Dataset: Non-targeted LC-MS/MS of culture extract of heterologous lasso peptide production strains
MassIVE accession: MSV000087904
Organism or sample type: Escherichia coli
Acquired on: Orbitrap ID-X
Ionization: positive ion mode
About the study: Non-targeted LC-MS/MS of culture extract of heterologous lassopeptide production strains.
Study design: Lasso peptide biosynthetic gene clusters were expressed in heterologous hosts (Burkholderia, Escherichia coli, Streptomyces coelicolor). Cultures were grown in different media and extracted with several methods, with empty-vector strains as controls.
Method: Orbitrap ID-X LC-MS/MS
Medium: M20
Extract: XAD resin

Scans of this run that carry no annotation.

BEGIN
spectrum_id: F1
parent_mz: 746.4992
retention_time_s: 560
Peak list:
85.066(8%)
87.045(38%)
87.064(6%)
89.061(100%)
101.061(17%)
102.069(6%)
103.077(7%)
129.093(10%)
131.073(4%)
133.088(55%)
134.091(4%)
147.104(10%)
177.115(17%)
191.131(6%)
END

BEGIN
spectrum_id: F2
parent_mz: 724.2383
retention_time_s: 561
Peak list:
85.066(7%)
87.045(36%)
87.064(6%)
89.061(100%)
101.061(20%)
102.069(6%)
103.077(8%)
117.093(5%)
129.093(9%)
133.088(54%)
147.104(10%)
173.120(4%)
177.115(17%)
191.131(7%)
END

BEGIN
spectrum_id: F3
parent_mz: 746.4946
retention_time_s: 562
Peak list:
85.067(6%)
87.039(6%)
87.046(35%)
87.064(5%)
89.055(16%)
89.062(100%)
101.062(18%)
102.070(5%)
103.078(8%)
129.094(9%)
133.089(57%)
147.105(9%)
177.116(16%)
191.132(7%)
END

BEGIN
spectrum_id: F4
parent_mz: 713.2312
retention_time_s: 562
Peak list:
85.067(7%)
87.039(6%)
87.046(35%)
87.064(6%)
89.055(16%)
89.062(100%)
101.062(17%)
103.078(6%)
129.094(8%)
133.076(7%)
133.089(55%)
147.105(9%)
177.117(16%)
191.133(7%)
END

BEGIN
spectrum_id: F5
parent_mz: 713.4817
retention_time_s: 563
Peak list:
85.066(7%)
87.045(37%)
87.064(5%)
89.061(100%)
90.064(5%)
101.061(18%)
102.069(7%)
103.077(8%)
109.077(6%)
129.093(7%)
133.088(53%)
147.104(8%)
177.115(15%)
191.131(6%)
END

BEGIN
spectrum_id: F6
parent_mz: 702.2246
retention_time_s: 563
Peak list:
85.066(7%)
87.045(37%)
87.064(6%)
89.061(100%)
101.061(22%)
102.069(5%)
103.077(10%)
117.093(5%)
124.083(4%)
129.093(10%)
133.088(55%)
147.104(11%)
177.115(15%)
191.131(9%)
END

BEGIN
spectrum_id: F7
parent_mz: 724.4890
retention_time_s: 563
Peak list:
85.066(7%)
87.045(39%)
87.064(5%)
89.061(100%)
101.061(20%)
102.069(5%)
103.077(8%)
117.093(4%)
129.093(10%)
131.072(5%)
133.088(54%)
147.104(11%)
177.115(17%)
191.131(6%)
END

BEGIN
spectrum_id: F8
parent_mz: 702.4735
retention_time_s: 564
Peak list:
85.066(7%)
87.045(38%)
87.064(6%)
89.061(100%)
101.061(18%)
102.069(6%)
103.077(10%)
109.077(5%)
117.093(5%)
129.093(11%)
133.088(58%)
147.104(12%)
177.115(16%)
191.131(8%)
END

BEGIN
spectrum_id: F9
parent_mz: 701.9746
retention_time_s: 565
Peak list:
85.066(8%)
87.045(36%)
87.063(8%)
89.061(100%)
101.061(19%)
102.069(7%)
103.077(9%)
109.077(6%)
117.093(5%)
129.093(10%)
133.088(54%)
147.104(11%)
177.115(16%)
191.131(6%)
END

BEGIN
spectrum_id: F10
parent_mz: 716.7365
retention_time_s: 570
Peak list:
85.066(6%)
87.045(37%)
87.064(6%)
89.061(100%)
101.061(19%)
102.069(6%)
103.077(9%)
109.077(5%)
117.093(5%)
129.093(11%)
133.088(58%)
147.104(11%)
177.115(16%)
191.131(7%)
END

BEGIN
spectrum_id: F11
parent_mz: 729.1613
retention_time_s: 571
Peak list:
85.066(9%)
87.045(39%)
87.063(7%)
89.061(100%)
101.061(23%)
102.069(6%)
103.077(12%)
117.093(5%)
129.093(8%)
131.072(11%)
133.088(58%)
147.104(12%)
177.115(14%)
191.131(9%)
END

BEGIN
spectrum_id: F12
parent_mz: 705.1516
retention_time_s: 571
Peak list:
85.066(7%)
87.045(36%)
87.064(6%)
89.061(100%)
101.061(23%)
103.077(11%)
109.077(5%)
117.093(5%)
129.093(10%)
133.088(54%)
147.104(14%)
173.120(5%)
177.115(17%)
191.131(9%)
END

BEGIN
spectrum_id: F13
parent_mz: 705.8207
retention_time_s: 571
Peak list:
85.066(8%)
87.045(38%)
87.064(7%)
89.061(100%)
90.064(5%)
101.061(22%)
102.069(5%)
103.077(12%)
109.077(5%)
129.093(10%)
133.088(59%)
147.104(14%)
177.115(15%)
191.131(9%)
END

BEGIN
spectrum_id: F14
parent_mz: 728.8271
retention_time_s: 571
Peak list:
85.066(7%)
87.045(35%)
87.064(5%)
89.061(100%)
101.061(22%)
102.069(5%)
103.077(12%)
109.077(5%)
129.093(9%)
131.072(6%)
133.088(53%)
147.104(12%)
177.115(14%)
191.131(7%)
END

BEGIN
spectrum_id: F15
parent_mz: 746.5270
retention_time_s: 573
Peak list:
85.067(3%)
87.046(5%)
89.055(2%)
89.062(14%)
101.062(2%)
103.069(5%)
103.078(33%)
115.078(3%)
117.094(9%)
131.061(13%)
131.073(100%)
133.089(8%)
175.137(3%)
189.117(4%)
END

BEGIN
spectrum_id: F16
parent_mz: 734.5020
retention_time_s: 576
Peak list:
87.045(33%)
87.064(8%)
89.061(100%)
101.061(23%)
103.077(10%)
115.077(12%)
117.093(53%)
118.097(12%)
129.093(8%)
133.088(58%)
147.104(12%)
175.136(18%)
177.115(15%)
233.179(10%)
END

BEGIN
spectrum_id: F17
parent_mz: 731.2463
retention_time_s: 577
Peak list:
85.066(7%)
87.045(37%)
89.061(100%)
101.061(18%)
102.069(5%)
103.077(9%)
109.077(5%)
117.093(4%)
129.093(9%)
133.088(58%)
147.104(10%)
177.115(17%)
191.131(7%)
221.143(5%)
END

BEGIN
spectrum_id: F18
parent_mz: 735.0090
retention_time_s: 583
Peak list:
87.045(30%)
89.061(100%)
101.061(6%)
102.069(15%)
117.093(6%)
124.082(8%)
131.072(6%)
133.088(75%)
134.091(5%)
155.101(8%)
177.115(31%)
199.129(12%)
221.142(13%)
563.514(18%)
END

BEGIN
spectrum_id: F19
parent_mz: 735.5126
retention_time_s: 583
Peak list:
87.045(29%)
89.061(100%)
90.064(8%)
95.087(13%)
102.069(13%)
109.103(8%)
117.093(7%)
133.088(68%)
134.092(8%)
177.115(25%)
199.129(8%)
221.143(9%)
325.281(7%)
563.515(92%)
END

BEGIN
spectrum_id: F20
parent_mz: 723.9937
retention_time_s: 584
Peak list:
85.066(8%)
87.045(37%)
87.064(5%)
89.061(100%)
101.061(21%)
102.069(5%)
103.077(13%)
109.077(5%)
117.093(6%)
129.093(11%)
133.088(54%)
147.104(13%)
177.116(17%)
191.131(9%)
END

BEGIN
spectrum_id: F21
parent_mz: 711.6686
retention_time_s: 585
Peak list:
87.045(48%)
89.061(100%)
91.056(9%)
101.061(22%)
103.077(14%)
117.093(8%)
129.093(12%)
133.088(53%)
147.104(12%)
176.131(9%)
177.115(17%)
332.338(40%)
333.341(71%)
334.344(31%)
END

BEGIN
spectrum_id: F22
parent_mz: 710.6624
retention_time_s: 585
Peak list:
85.066(8%)
87.045(37%)
87.063(6%)
89.061(100%)
101.061(22%)
103.077(12%)
129.093(9%)
133.088(49%)
147.104(11%)
173.120(6%)
177.115(13%)
191.131(7%)
332.337(12%)
333.341(13%)
END

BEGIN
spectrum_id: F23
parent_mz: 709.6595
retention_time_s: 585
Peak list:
85.066(8%)
87.045(34%)
87.063(8%)
89.061(100%)
101.061(25%)
102.069(5%)
103.077(16%)
129.093(10%)
133.088(52%)
147.104(15%)
173.120(5%)
177.115(11%)
191.132(8%)
332.338(32%)
END

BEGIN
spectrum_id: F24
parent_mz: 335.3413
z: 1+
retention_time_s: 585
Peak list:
59.068(25%)
91.054(62%)
92.058(100%)
93.061(37%)
94.064(3%)
121.114(2%)
241.273(12%)
242.276(25%)
243.280(16%)
335.342(64%)
END

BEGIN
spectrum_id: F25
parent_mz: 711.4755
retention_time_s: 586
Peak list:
85.066(7%)
87.045(49%)
89.061(100%)
101.061(23%)
103.040(6%)
103.077(10%)
117.093(9%)
129.093(11%)
133.088(50%)
147.104(10%)
176.131(7%)
177.115(17%)
191.131(7%)
220.157(6%)
END

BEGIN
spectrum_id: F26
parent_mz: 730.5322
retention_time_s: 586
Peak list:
87.045(11%)
87.082(5%)
89.061(26%)
97.066(37%)
101.061(4%)
115.077(100%)
117.093(14%)
133.088(15%)
173.120(3%)
175.136(6%)
177.115(4%)
233.179(4%)
END

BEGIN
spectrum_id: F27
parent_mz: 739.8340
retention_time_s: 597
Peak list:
87.045(36%)
89.061(100%)
102.069(21%)
117.093(13%)
124.083(12%)
131.072(6%)
133.088(81%)
146.096(6%)
155.102(15%)
177.115(46%)
199.129(19%)
221.142(26%)
243.156(6%)
283.181(7%)
END

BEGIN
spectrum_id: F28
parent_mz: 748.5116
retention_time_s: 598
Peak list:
85.066(7%)
87.045(42%)
89.061(100%)
101.061(19%)
103.040(39%)
103.077(15%)
115.077(8%)
117.093(10%)
129.093(9%)
133.088(51%)
147.104(14%)
177.115(16%)
191.131(7%)
576.518(26%)
END

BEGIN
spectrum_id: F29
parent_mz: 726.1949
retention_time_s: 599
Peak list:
85.102(16%)
87.045(43%)
89.061(100%)
102.069(18%)
103.041(18%)
117.093(15%)
132.104(28%)
133.088(69%)
176.131(41%)
177.115(38%)
220.158(30%)
221.143(13%)
264.186(22%)
308.213(15%)
END

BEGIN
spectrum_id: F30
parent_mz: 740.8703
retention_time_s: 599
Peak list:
85.102(19%)
87.045(45%)
89.061(100%)
102.069(19%)
117.093(22%)
124.082(12%)
132.104(29%)
133.088(61%)
176.131(59%)
177.115(41%)
220.159(34%)
221.142(12%)
264.186(28%)
308.213(15%)
END

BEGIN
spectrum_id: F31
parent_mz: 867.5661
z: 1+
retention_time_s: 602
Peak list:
133.085(2%)
360.362(10%)
361.365(9%)
362.369(3%)
795.543(50%)
867.564(100%)
END

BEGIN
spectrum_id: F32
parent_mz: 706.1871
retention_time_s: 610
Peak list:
85.102(18%)
87.045(47%)
89.061(100%)
102.069(12%)
103.040(15%)
117.093(16%)
132.104(18%)
133.088(56%)
134.091(11%)
176.131(40%)
177.115(22%)
220.158(34%)
264.186(20%)
308.213(12%)
END

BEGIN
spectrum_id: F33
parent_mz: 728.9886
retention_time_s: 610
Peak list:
87.045(28%)
89.061(100%)
103.040(6%)
117.093(8%)
131.072(5%)
133.088(67%)
144.079(20%)
166.093(16%)
177.115(30%)
188.106(21%)
210.120(9%)
221.142(13%)
232.134(9%)
283.181(11%)
END

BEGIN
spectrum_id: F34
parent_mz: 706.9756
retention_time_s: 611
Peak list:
87.045(24%)
89.061(100%)
103.040(16%)
117.093(9%)
131.073(7%)
133.088(60%)
144.079(15%)
166.093(14%)
176.131(7%)
177.115(26%)
188.106(11%)
210.120(16%)
221.143(9%)
283.180(10%)
END

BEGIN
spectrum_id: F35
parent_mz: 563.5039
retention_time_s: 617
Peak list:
73.029(17%)
81.071(59%)
83.086(37%)
85.102(13%)
89.061(38%)
95.087(72%)
97.102(23%)
109.102(36%)
121.103(17%)
123.118(15%)
133.088(33%)
135.119(17%)
251.241(15%)
563.512(100%)
END

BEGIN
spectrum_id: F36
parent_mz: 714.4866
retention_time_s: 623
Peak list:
87.045(25%)
89.061(100%)
102.069(6%)
117.093(8%)
131.073(5%)
133.088(68%)
144.079(15%)
166.093(12%)
177.115(27%)
188.107(17%)
210.120(4%)
221.143(10%)
232.134(9%)
283.181(9%)
END

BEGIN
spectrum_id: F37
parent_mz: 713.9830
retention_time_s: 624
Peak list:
87.045(24%)
89.061(100%)
117.093(8%)
131.072(5%)
133.088(65%)
144.079(19%)
166.093(14%)
177.115(27%)
188.106(22%)
210.120(5%)
221.142(12%)
232.134(10%)
283.181(15%)
393.218(5%)
END

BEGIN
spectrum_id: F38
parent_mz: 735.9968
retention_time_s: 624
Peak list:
83.087(12%)
87.045(11%)
89.061(44%)
95.087(23%)
97.103(7%)
109.103(10%)
133.088(28%)
177.115(12%)
188.107(6%)
210.120(7%)
313.280(7%)
325.280(11%)
563.515(100%)
564.518(43%)
END

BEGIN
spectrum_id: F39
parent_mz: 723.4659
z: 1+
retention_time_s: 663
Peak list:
87.045(92%)
89.061(100%)
101.061(9%)
102.069(19%)
103.040(11%)
115.040(9%)
117.093(30%)
124.082(9%)
131.072(9%)
133.088(68%)
177.115(28%)
199.128(9%)
221.141(9%)
663.479(16%)
END

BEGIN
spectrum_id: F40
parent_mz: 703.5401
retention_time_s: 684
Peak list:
87.046(12%)
89.055(16%)
89.062(100%)
90.065(12%)
115.078(3%)
117.094(6%)
133.076(11%)
133.089(90%)
134.092(15%)
177.117(9%)
178.120(3%)
191.133(5%)
503.319(8%)
504.323(13%)
END

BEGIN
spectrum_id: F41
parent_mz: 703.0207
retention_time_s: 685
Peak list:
87.045(10%)
89.061(99%)
90.065(3%)
115.077(3%)
117.093(7%)
131.073(3%)
133.088(100%)
134.092(6%)
177.115(8%)
191.131(8%)
233.179(4%)
249.175(3%)
503.317(11%)
504.320(3%)
END

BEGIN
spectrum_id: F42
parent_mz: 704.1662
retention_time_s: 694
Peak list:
87.045(19%)
89.061(100%)
90.064(10%)
102.069(9%)
117.093(10%)
131.072(8%)
133.088(66%)
134.091(11%)
155.102(7%)
177.115(27%)
199.129(7%)
221.142(13%)
504.319(6%)
505.322(6%)
END

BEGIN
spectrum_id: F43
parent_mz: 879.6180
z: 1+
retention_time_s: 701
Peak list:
131.071(9%)
133.087(100%)
134.090(18%)
177.114(27%)
268.892(17%)
275.125(10%)
309.206(12%)
343.135(13%)
417.225(8%)
449.121(8%)
451.308(22%)
559.521(8%)
680.423(27%)
831.394(31%)
END

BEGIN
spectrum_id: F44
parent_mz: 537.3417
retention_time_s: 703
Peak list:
111.041(3%)
165.089(7%)
253.141(13%)
281.296(33%)
282.279(100%)
299.306(32%)
395.240(17%)
END

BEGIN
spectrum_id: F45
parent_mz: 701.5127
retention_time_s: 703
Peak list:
87.045(16%)
89.061(31%)
103.077(32%)
105.002(5%)
115.077(13%)
117.093(34%)
131.072(100%)
133.088(19%)
175.136(10%)
177.115(6%)
233.179(11%)
275.128(8%)
285.186(18%)
329.176(24%)
END

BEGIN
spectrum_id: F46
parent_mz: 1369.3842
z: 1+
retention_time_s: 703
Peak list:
149.044(25%)
225.043(16%)
268.979(19%)
281.051(24%)
285.010(51%)
299.062(46%)
341.019(19%)
355.070(100%)
356.070(30%)
357.068(23%)
359.028(63%)
360.028(21%)
371.101(20%)
429.090(26%)
END

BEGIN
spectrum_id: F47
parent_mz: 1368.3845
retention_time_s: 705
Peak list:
149.044(19%)
221.084(10%)
223.063(8%)
225.043(14%)
239.095(8%)
268.979(17%)
281.051(19%)
285.010(43%)
299.062(43%)
341.018(23%)
355.069(100%)
359.028(57%)
371.101(21%)
429.089(33%)
END

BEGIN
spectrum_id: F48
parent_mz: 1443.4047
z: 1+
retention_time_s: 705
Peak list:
149.044(28%)
225.043(17%)
268.979(21%)
281.051(22%)
285.010(46%)
299.062(54%)
341.018(23%)
355.069(100%)
356.070(30%)
357.067(18%)
359.028(55%)
360.028(20%)
371.102(22%)
429.089(31%)
END

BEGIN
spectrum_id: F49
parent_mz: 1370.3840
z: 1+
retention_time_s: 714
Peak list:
149.044(25%)
268.978(16%)
281.051(23%)
285.010(49%)
299.062(42%)
341.018(20%)
355.069(100%)
356.070(35%)
357.067(23%)
359.028(56%)
360.028(18%)
371.101(20%)
429.089(28%)
430.090(14%)
END

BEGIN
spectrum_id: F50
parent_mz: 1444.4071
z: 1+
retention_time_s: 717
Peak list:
149.045(25%)
268.978(18%)
281.051(22%)
285.010(46%)
286.010(14%)
299.062(49%)
341.018(21%)
355.070(100%)
356.071(36%)
357.068(18%)
359.029(58%)
360.029(17%)
371.102(17%)
429.090(34%)
END

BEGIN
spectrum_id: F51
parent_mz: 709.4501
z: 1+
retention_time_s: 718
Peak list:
89.061(7%)
115.077(5%)
117.093(3%)
133.088(5%)
141.055(23%)
283.119(5%)
283.157(100%)
425.260(67%)
495.276(3%)
496.279(6%)
552.342(4%)
567.362(34%)
608.408(3%)
664.472(4%)
END

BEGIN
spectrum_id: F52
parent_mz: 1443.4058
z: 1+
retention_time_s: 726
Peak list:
149.045(19%)
225.043(18%)
268.979(18%)
281.051(21%)
285.010(57%)
299.062(46%)
341.018(21%)
355.070(100%)
356.070(31%)
359.028(53%)
360.029(15%)
371.101(18%)
429.089(30%)
430.090(13%)
END

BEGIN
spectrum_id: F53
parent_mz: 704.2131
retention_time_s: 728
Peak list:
87.046(14%)
89.055(17%)
89.062(100%)
90.065(15%)
133.089(56%)
134.092(15%)
177.116(12%)
355.079(17%)
356.078(10%)
357.077(20%)
361.036(9%)
504.322(10%)
505.325(11%)
563.519(9%)
END

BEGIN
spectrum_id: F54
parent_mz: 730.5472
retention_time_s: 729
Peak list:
89.061(5%)
97.103(28%)
99.118(4%)
115.114(53%)
125.098(100%)
127.114(9%)
133.088(3%)
143.109(50%)
229.221(3%)
267.201(6%)
269.216(5%)
409.303(5%)
411.320(11%)
END

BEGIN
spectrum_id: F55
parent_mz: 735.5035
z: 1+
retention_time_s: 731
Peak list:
83.087(2%)
95.087(5%)
109.103(3%)
165.092(15%)
167.107(24%)
309.167(3%)
309.210(52%)
313.280(2%)
325.281(3%)
451.201(3%)
451.236(4%)
451.313(100%)
563.516(38%)
593.416(61%)
END

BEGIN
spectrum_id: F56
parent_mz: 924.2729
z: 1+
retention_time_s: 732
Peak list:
149.045(15%)
221.085(6%)
223.064(13%)
225.043(12%)
268.979(12%)
281.052(18%)
285.011(40%)
299.062(37%)
341.019(19%)
355.070(100%)
359.029(49%)
371.102(26%)
429.090(31%)
445.121(9%)
END

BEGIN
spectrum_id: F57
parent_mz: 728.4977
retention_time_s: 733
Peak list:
87.045(20%)
89.061(74%)
95.087(18%)
115.114(19%)
117.093(17%)
125.098(42%)
133.088(34%)
143.109(23%)
193.199(34%)
203.184(21%)
221.194(79%)
239.205(49%)
249.190(39%)
267.201(100%)
END

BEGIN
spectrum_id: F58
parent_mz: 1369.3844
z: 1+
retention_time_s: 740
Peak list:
149.045(29%)
225.043(17%)
268.979(20%)
281.051(23%)
285.010(50%)
299.062(54%)
300.063(17%)
341.018(19%)
355.070(100%)
356.070(40%)
357.068(25%)
359.028(68%)
360.029(18%)
429.090(30%)
END

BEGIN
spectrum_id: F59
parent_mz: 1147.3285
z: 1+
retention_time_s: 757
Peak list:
149.045(19%)
268.979(14%)
281.052(20%)
285.010(39%)
299.062(42%)
300.063(16%)
341.018(20%)
355.070(100%)
356.071(40%)
359.029(47%)
360.028(21%)
371.102(23%)
429.090(28%)
430.091(21%)
END

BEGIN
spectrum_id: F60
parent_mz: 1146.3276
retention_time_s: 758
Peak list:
149.044(17%)
221.084(8%)
223.063(9%)
225.042(10%)
268.978(12%)
281.052(19%)
285.010(42%)
299.062(42%)
341.018(18%)
355.070(100%)
359.028(48%)
371.102(21%)
429.090(28%)
445.120(8%)
END

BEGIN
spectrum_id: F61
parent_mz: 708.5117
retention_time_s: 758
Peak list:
87.046(12%)
89.055(12%)
89.062(77%)
117.094(18%)
133.089(47%)
177.116(12%)
327.210(14%)
383.152(7%)
439.215(34%)
495.279(100%)
551.343(52%)
607.408(45%)
663.471(39%)
708.513(61%)
END

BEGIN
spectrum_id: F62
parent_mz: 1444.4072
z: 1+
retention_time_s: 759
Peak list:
149.045(31%)
281.052(29%)
285.011(63%)
286.012(22%)
299.063(57%)
300.063(25%)
355.071(100%)
356.072(54%)
357.069(41%)
359.029(64%)
360.029(26%)
371.104(23%)
429.091(34%)
430.091(26%)
END

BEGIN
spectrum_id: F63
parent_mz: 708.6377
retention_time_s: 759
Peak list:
85.102(8%)
87.045(15%)
89.061(100%)
117.093(23%)
133.088(60%)
177.116(15%)
221.143(7%)
327.208(13%)
383.150(9%)
439.213(38%)
495.276(96%)
551.340(53%)
607.404(42%)
663.468(34%)
END

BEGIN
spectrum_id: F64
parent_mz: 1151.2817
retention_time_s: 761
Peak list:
149.045(5%)
285.010(7%)
287.008(5%)
299.063(6%)
300.064(5%)
355.070(11%)
356.071(10%)
357.068(15%)
358.068(7%)
359.028(6%)
360.029(6%)
361.027(7%)
779.478(7%)
1151.282(100%)
END

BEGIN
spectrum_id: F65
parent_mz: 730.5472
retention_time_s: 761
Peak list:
89.062(52%)
97.103(18%)
115.114(22%)
123.120(28%)
125.099(39%)
133.089(32%)
143.110(38%)
193.200(40%)
203.184(24%)
221.196(93%)
239.207(83%)
249.191(48%)
267.202(100%)
285.214(24%)
END

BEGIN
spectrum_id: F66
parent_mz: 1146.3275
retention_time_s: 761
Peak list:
149.045(16%)
221.085(7%)
223.064(8%)
225.043(12%)
268.979(15%)
281.052(20%)
285.010(42%)
299.062(40%)
341.018(19%)
355.070(100%)
359.028(53%)
371.102(23%)
429.089(31%)
445.120(7%)
END

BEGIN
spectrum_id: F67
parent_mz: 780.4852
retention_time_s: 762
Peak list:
95.085(3%)
115.075(5%)
176.992(5%)
198.974(100%)
199.978(9%)
216.985(8%)
313.275(4%)
325.274(4%)
449.204(3%)
502.262(3%)
524.243(3%)
563.504(47%)
591.532(3%)
780.482(56%)
END

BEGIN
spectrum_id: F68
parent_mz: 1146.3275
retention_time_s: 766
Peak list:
149.045(16%)
221.085(7%)
223.064(8%)
225.043(12%)
268.979(14%)
281.052(20%)
285.010(44%)
299.062(41%)
341.019(20%)
355.070(100%)
359.029(51%)
371.102(22%)
429.090(32%)
445.121(8%)
END

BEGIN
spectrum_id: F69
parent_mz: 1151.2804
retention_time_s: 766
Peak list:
285.013(6%)
287.011(5%)
299.066(6%)
300.066(5%)
301.064(5%)
355.074(12%)
356.075(12%)
357.072(15%)
358.072(7%)
359.031(5%)
360.032(5%)
361.031(7%)
431.093(5%)
1151.292(100%)
END

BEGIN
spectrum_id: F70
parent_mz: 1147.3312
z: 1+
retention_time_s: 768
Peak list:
149.044(29%)
281.052(26%)
285.010(53%)
286.011(26%)
299.062(51%)
300.063(24%)
355.070(100%)
356.071(76%)
357.068(56%)
359.029(54%)
360.029(35%)
361.027(30%)
429.090(25%)
430.091(25%)
END

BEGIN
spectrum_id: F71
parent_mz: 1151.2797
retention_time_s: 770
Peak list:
285.010(7%)
287.008(6%)
299.062(7%)
300.063(5%)
301.060(6%)
355.070(12%)
356.071(11%)
357.068(16%)
358.068(7%)
359.028(5%)
360.028(5%)
361.026(8%)
431.088(5%)
1151.282(100%)
END

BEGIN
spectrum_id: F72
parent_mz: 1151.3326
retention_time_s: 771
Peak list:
149.044(34%)
285.010(57%)
287.008(45%)
299.062(51%)
300.063(33%)
301.060(37%)
355.070(87%)
356.071(82%)
357.068(100%)
358.068(52%)
359.028(42%)
360.028(38%)
361.026(52%)
431.088(35%)
END

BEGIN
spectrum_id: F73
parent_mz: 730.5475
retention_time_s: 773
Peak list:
87.045(20%)
89.061(100%)
102.069(19%)
123.119(24%)
125.098(26%)
133.088(62%)
143.109(19%)
193.198(42%)
203.184(19%)
211.210(23%)
221.194(62%)
239.205(56%)
249.190(22%)
267.201(53%)
END

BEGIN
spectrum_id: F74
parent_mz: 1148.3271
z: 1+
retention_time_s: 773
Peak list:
149.046(23%)
268.982(15%)
281.055(22%)
285.013(48%)
299.065(44%)
341.022(21%)
355.074(100%)
356.075(43%)
357.072(36%)
359.032(52%)
360.033(20%)
361.031(17%)
371.106(23%)
429.095(28%)
END

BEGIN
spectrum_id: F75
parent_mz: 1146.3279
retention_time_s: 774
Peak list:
149.045(16%)
221.085(7%)
223.064(9%)
225.043(11%)
268.979(15%)
281.052(19%)
285.010(42%)
299.062(40%)
341.019(20%)
355.070(100%)
359.029(52%)
371.102(24%)
429.089(35%)
445.121(8%)
END

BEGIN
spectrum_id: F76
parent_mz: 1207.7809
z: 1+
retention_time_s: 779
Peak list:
187.071(76%)
189.086(52%)
331.187(23%)
351.152(15%)
353.168(84%)
353.215(5%)
355.184(29%)
495.267(29%)
497.283(63%)
639.382(85%)
716.100(3%)
781.481(85%)
923.580(100%)
1065.677(18%)
END

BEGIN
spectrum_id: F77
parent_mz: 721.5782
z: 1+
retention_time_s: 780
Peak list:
95.088(3%)
347.301(5%)
397.194(3%)
397.222(6%)
397.286(100%)
564.523(23%)
END

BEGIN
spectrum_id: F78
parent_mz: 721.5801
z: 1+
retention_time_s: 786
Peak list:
347.299(5%)
397.193(3%)
397.221(4%)
397.283(100%)
564.519(15%)
721.589(44%)
END

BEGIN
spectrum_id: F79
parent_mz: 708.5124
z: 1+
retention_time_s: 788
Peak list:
383.149(9%)
439.213(35%)
495.150(3%)
495.189(4%)
495.276(100%)
551.340(61%)
607.404(52%)
663.467(42%)
708.514(3%)
END

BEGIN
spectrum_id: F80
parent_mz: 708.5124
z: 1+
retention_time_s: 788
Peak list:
89.061(8%)
384.152(9%)
439.212(13%)
440.216(35%)
441.219(29%)
495.276(21%)
496.279(87%)
497.282(100%)
552.343(42%)
553.346(80%)
608.407(22%)
609.410(71%)
664.471(7%)
665.474(70%)
END

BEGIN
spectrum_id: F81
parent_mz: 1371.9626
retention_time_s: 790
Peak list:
299.062(5%)
383.140(8%)
439.203(33%)
440.206(13%)
495.265(100%)
496.268(54%)
551.328(72%)
552.331(48%)
607.390(68%)
608.394(53%)
663.452(89%)
664.456(87%)
708.510(14%)
709.512(15%)
END

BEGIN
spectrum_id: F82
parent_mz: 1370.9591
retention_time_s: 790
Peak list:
285.010(3%)
299.062(3%)
327.078(3%)
355.069(6%)
356.071(3%)
359.027(4%)
383.141(5%)
439.204(25%)
495.266(91%)
551.328(64%)
607.391(69%)
663.453(100%)
708.511(17%)
END

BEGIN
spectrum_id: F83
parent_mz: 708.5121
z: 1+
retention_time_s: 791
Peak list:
383.149(9%)
439.213(35%)
495.150(3%)
495.189(4%)
495.276(100%)
551.236(2%)
551.340(61%)
607.404(50%)
663.468(42%)
708.513(3%)
END

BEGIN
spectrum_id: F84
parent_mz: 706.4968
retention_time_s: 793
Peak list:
81.071(4%)
89.061(7%)
99.082(5%)
115.077(7%)
117.093(6%)
157.125(10%)
383.149(10%)
439.213(37%)
495.189(4%)
495.276(100%)
551.340(53%)
563.515(7%)
607.403(47%)
663.467(34%)
END

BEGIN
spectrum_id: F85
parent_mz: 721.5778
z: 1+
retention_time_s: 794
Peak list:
95.087(2%)
347.299(5%)
397.193(3%)
397.220(4%)
397.283(100%)
564.518(14%)
END

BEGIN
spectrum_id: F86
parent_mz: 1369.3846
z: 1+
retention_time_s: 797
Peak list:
149.045(22%)
225.043(15%)
268.979(20%)
281.052(23%)
285.010(57%)
299.062(49%)
300.064(12%)
341.018(25%)
355.070(100%)
356.071(34%)
359.028(67%)
360.029(19%)
371.102(21%)
429.088(28%)
END

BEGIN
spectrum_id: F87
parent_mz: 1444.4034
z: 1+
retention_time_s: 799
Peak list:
149.045(30%)
225.043(20%)
268.979(20%)
281.052(25%)
285.010(50%)
299.062(55%)
341.018(19%)
355.070(100%)
356.070(38%)
357.068(23%)
359.029(53%)
360.029(20%)
371.101(20%)
429.090(33%)
END

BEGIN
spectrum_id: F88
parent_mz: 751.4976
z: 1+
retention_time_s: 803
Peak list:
165.089(2%)
183.099(42%)
325.199(100%)
467.298(74%)
564.506(10%)
609.397(25%)
END

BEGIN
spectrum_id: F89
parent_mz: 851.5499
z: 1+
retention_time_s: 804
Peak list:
141.052(13%)
283.152(100%)
425.252(92%)
567.351(60%)
709.449(42%)
851.549(9%)
END

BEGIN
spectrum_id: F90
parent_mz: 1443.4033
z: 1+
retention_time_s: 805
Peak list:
149.045(31%)
225.044(19%)
268.980(21%)
281.053(27%)
285.011(56%)
299.063(53%)
341.019(24%)
355.071(100%)
356.071(40%)
357.069(27%)
359.030(61%)
360.030(22%)
371.102(19%)
429.091(30%)
END

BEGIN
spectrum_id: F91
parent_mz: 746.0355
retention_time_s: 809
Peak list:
87.045(16%)
89.061(100%)
97.066(5%)
99.082(14%)
105.002(5%)
115.077(19%)
117.093(5%)
133.088(68%)
157.125(30%)
177.115(13%)
353.235(4%)
371.247(9%)
429.291(10%)
547.344(22%)
END
